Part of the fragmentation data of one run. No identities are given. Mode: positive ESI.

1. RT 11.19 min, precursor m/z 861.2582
216.9229, 93; 226.9498, 243; 352.8957, 95; 827.5594, 46; 861.2612, 999

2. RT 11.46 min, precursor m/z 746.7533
158.9650, 61; 216.9205, 118; 218.9172, 64; 226.9512, 65; 354.2133, 45; 419.2550, 79; 703.5259, 275; 704.5378, 90;
705.5269, 45; 735.4902, 41; 744.8410, 771; 745.1816, 999; 746.7559, 236

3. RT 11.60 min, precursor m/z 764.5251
101.0723, 35; 158.9640, 53; 226.9515, 140; 735.7435, 28; 746.7637, 37; 761.9892, 33; 762.5113, 44; 764.5266, 999

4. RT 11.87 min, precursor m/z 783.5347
158.9592, 53; 216.9197, 71; 226.9534, 54; 352.9022, 49; 781.2023, 102; 783.5339, 999

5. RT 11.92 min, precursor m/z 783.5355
158.9623, 80; 175.0332, 40; 216.9200, 72; 226.9498, 116; 343.2195, 41; 772.0226, 37; 781.1682, 73; 783.5355, 999

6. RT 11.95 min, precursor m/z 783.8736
158.9635, 34; 216.9207, 98; 226.9514, 84; 772.2671, 44; 783.8744, 999

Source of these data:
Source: Homo sapiens
MS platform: maXis
Study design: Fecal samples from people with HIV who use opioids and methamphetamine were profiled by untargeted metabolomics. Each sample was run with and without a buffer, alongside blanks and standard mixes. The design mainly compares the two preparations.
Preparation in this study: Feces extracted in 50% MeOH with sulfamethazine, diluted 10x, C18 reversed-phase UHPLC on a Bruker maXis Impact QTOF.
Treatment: no buffer
Material: feces
Clinical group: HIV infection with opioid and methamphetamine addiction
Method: C18 RP-UHPLC, Bruker maXis Impact
Extract: 50% methanol
Project: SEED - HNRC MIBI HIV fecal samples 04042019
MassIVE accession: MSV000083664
